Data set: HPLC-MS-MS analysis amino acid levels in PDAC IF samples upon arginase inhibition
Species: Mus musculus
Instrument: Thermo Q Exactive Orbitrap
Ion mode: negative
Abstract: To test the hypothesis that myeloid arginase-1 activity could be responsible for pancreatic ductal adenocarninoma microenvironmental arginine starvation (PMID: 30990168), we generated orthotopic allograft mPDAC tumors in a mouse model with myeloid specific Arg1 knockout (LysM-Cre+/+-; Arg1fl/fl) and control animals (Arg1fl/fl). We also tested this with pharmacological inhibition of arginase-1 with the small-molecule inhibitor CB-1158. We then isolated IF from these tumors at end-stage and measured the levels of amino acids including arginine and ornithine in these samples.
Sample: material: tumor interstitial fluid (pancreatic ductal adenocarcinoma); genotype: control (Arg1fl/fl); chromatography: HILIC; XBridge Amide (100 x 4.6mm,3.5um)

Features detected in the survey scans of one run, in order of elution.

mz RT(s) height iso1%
370.0577 402 1.1e5 -
118.0146 402 8.8e4 -
131.0236 402 7.6e4 -
199.0123 402 7.0e4 -
305.0130 402 6.1e4 -
288.9969 402 6.0e4 -
381.0791 402 5.8e4 -
173.0456 402 5.4e4 -
368.0664 402 5.1e4 -
246.9419 402 4.2e4 -
289.0394 402 4.1e4 -
143.0463 402 3.8e4 -
321.0831 402 3.6e4 -
174.9926 402 3.5e4 -
113.0357 403 1.3e5 -
201.1133 403 1.0e5 -
227.0914 403 7.8e4 -
254.9679 403 7.0e4 -
220.9959 403 6.1e4 -
154.9990 403 5.0e4 -
173.0723 403 4.4e4 -
151.0613 405 5.7e5 -
201.0257 405 3.5e5 -
267.1084 405 2.6e5 12
245.0302 405 2.1e5 -
207.0511 405 1.5e5 -
176.0388 405 1.3e5 -
253.0312 405 1.1e5 -
262.0566 405 7.6e4 -
141.0114 405 7.3e4 -
156.9843 405 7.0e4 -
308.0988 405 5.4e4 -
393.0723 405 4.2e4 -
236.9713 405 4.1e4 -
350.0555 405 4.1e4 -
120.0166 405 4.1e4 -
236.0048 406 6.6e5 9
177.0406 406 3.9e5 -
263.0406 406 2.9e5 12
281.0513 406 2.0e5 -
210.9904 406 1.7e5 -
314.9803 406 1.3e5 -
245.0126 406 1.3e5 -
299.0066 406 1.2e5 -
148.0615 406 6.6e4 -
94.9807 406 6.5e4 -
202.0724 406 6.4e4 -
329.0629 406 6.3e4 -
338.0552 406 6.0e4 -
141.0244 406 5.1e4 -
359.0308 406 4.6e4 -
316.0892 406 4.6e4 -
148.0439 406 4.1e4 -
140.9716 406 3.7e4 -
180.0879 406 3.4e4 -
321.0469 406 3.3e4 -
320.9972 406 3.0e4 -
156.9379 406 2.9e4 -
134.0474 408 2.7e5 -
326.1109 408 2.4e5 -
137.1046 408 2.2e5 -
146.0282 408 1.8e5 -
311.0522 408 1.4e5 -
195.0874 408 1.3e5 -
238.9938 408 1.1e5 -
169.8777 408 9.9e4 -
321.1477 408 8.7e4 -
320.0446 408 8.5e4 -
171.0276 408 6.2e4 -
238.0489 408 5.3e4 -
266.0896 408 5.2e4 -
124.9993 408 4.4e4 -
135.0661 408 3.5e4 -
243.1599 408 2.8e4 -
295.0672 409 3.9e5 -
233.0082 409 2.9e5 -
178.0181 409 2.7e5 -
277.0566 409 2.1e5 -
223.0202 409 1.7e5 -
127.0014 409 1.6e5 -
309.0260 409 1.4e5 -
147.0663 409 1.1e5 -
293.0519 409 1.1e5 -
340.0349 409 9.5e4 -
150.0352 409 9.2e4 -
138.0561 409 8.4e4 -
358.0454 409 7.9e4 -
315.0112 409 7.8e4 -
293.0202 409 5.1e4 -
166.9838 409 4.3e4 -
337.0782 409 3.7e4 -
202.9876 409 3.0e4 -
217.0344 411 3.4e5 -
303.0835 411 2.8e5 -
196.0286 411 2.1e5 -
192.9900 411 2.0e5 -
302.0663 411 1.2e5 -
210.9613 411 8.8e4 -
92.0256 411 6.3e4 -
194.9869 411 6.0e4 -
